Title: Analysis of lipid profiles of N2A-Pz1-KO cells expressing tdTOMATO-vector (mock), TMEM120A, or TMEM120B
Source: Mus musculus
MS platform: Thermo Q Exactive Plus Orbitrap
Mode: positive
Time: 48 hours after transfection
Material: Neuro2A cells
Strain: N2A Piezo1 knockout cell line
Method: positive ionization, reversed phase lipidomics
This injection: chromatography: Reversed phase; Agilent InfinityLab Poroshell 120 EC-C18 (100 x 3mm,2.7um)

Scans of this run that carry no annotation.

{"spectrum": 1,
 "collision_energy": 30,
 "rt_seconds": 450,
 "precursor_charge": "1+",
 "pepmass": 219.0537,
 "moz": [98.9757,116.9860,134.9964,177.0067,177.0432,195.0168],
 "int": [100,70,31,13,7,3]}

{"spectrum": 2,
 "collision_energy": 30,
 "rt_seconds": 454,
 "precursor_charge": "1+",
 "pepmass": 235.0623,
 "moz": [132.9581,150.9686,155.9739,174.9683,175.0046,192.9790,193.0156],
 "int": [100,90,4,5,8,11,6]}

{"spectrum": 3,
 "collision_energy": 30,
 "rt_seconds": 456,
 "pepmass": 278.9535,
 "moz": [57.0707,104.9926,149.0231],
 "int": [25,12,100]}

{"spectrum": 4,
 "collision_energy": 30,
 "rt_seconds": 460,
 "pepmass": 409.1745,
 "moz": [97.0353,159.1168,187.1115,199.1482,245.1545,302.2031,317.2258,317.2635,345.2206,348.2069,363.2309,409.1740],
 "int": [2,1,18,4,2,2,43,2,1,3,32,100]}

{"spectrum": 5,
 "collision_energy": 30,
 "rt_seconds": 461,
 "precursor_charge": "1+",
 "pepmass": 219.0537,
 "moz": [98.9757,116.9860,134.9964,153.0066,177.0067,177.0427,195.0167],
 "int": [100,66,31,3,14,6,3]}

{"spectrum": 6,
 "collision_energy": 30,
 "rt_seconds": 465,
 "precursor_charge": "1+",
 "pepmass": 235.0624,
 "moz": [132.9581,150.9686,155.9739,174.9684,175.0047,192.9790,193.0156],
 "int": [100,92,4,5,7,11,6]}

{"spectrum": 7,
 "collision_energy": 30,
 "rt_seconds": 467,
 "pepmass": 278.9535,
 "moz": [57.0707,104.9926,149.0231],
 "int": [25,11,100]}

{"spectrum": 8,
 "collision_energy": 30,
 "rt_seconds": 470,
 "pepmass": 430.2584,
 "moz": [75.0002,88.1125,98.9845,208.9527,210.9497,318.9226,320.9189],
 "int": [8,33,100,22,7,3,5]}

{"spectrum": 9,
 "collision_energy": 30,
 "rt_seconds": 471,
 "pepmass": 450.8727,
 "moz": [97.0384,98.9845,102.1280,133.0382,189.1993,210.9498,450.8711],
 "int": [49,100,47,20,23,28,86]}

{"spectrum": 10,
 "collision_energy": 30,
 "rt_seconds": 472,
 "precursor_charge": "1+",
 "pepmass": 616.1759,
 "moz": [90.0477,97.0381,136.9211,205.9255,353.6595,498.1472,557.1616,616.1763],
 "int": [4,11,4,4,4,6,47,100]}

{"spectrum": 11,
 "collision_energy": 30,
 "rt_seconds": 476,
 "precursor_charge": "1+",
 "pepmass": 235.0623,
 "moz": [132.9581,150.9686,155.9738,174.9682,175.0046,192.9790,193.0156],
 "int": [100,92,4,5,7,11,6]}

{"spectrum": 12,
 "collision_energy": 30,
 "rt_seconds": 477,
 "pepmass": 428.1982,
 "moz": [75.0003,98.9845,102.1280,208.9529,318.9215],
 "int": [10,100,48,31,10]}

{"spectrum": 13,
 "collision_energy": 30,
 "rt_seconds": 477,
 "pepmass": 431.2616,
 "moz": [75.0002,88.1125,89.1158,98.9845,208.9527,210.9498,320.9184],
 "int": [8,14,3,100,18,9,5]}

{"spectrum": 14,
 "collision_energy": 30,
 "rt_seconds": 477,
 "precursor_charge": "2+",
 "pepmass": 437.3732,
 "moz": [72.8033,72.8089,72.8123,76.9972,81.0703,88.1125,95.0857,98.9845,109.1012,119.0856,145.1010,210.9495,212.9474,324.9136,367.2986,384.3239,385.3092,402.3358,403.3203,419.3612,420.3465,437.3737],
 "int": [9,7,6,7,10,16,8,100,9,7,9,17,14,8,15,31,64,75,21,10,38,59]}

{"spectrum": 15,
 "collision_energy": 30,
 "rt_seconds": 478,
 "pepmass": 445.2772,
 "moz": [60.0816,75.0002,97.0355,98.9846,102.1280,103.1313,208.9529,318.9225,428.8914],
 "int": [4,4,3,54,100,40,30,23,7]}

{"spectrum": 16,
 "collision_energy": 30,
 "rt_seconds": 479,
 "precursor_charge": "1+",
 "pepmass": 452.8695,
 "moz": [68.9473,88.1125,97.0339,97.0393,98.9844,102.1281,104.9925,107.8851,172.9761,186.0250,208.0428,235.8604,273.1286,452.8691],
 "int": [10,9,12,20,23,14,32,8,11,9,10,10,10,100]}

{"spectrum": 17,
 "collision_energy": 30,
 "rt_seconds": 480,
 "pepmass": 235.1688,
 "moz": [57.0706,132.9581,150.9686,155.9740,174.9682,175.0047,179.1063,192.9791,193.0157,235.1687],
 "int": [4,100,94,4,5,8,6,10,6,37]}

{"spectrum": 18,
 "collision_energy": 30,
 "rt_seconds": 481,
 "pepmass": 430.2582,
 "moz": [75.0002,88.1125,98.9845,208.9527,210.9495,320.9186],
 "int": [5,100,69,14,7,4]}

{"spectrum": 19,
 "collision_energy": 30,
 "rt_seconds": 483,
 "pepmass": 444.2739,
 "moz": [60.0815,102.1280],
 "int": [4,100]}

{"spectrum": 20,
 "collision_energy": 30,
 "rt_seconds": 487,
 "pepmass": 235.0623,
 "moz": [57.0707,132.9581,150.9686,155.9737,174.9680,175.0047,179.1063,192.9791,193.0159],
 "int": [10,100,94,3,4,8,16,11,6]}

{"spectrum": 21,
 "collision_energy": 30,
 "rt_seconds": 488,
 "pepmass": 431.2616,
 "moz": [75.0002,88.1125,89.1158,98.9845,208.9528,210.9499,320.9181],
 "int": [8,34,8,100,21,10,6]}

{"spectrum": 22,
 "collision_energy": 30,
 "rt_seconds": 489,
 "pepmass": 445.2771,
 "moz": [60.0814,98.9844,102.1280,103.1313,208.9529,318.9220,428.8904],
 "int": [3,19,100,28,8,6,4]}

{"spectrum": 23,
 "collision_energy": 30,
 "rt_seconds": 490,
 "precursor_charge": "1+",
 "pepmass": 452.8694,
 "moz": [97.0331,97.0387,98.9844,102.1281,104.9928,106.1017,175.1624,184.1940,452.8692],
 "int": [11,27,33,16,16,9,9,11,100]}

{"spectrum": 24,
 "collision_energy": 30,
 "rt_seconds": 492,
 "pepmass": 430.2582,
 "moz": [88.1125,98.9845,208.9530,210.9498],
 "int": [100,32,6,3]}

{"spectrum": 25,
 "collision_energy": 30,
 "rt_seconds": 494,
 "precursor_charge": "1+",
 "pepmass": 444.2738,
 "moz": [60.0815,102.1280],
 "int": [4,100]}

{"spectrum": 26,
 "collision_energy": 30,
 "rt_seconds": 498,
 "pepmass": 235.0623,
 "moz": [57.0707,132.9582,150.9686,155.9738,174.9683,175.0046,179.1065,192.9791,193.0158],
 "int": [11,100,93,4,4,7,16,11,5]}

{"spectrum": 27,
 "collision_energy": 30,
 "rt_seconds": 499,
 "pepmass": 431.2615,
 "moz": [75.0002,88.1125,89.1158,98.9845,208.9527,210.9500,320.9180],
 "int": [8,53,11,100,18,9,5]}

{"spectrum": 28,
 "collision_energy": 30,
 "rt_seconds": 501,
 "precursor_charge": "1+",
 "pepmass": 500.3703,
 "moz": [60.0816,102.1280],
 "int": [4,100]}

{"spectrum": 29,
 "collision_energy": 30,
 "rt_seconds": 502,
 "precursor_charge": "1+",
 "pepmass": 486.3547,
 "moz": [88.1125],
 "int": [100]}

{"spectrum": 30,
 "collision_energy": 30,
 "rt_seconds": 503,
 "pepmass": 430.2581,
 "moz": [75.0001,88.1126,98.9845,208.9528],
 "int": [3,100,42,8]}
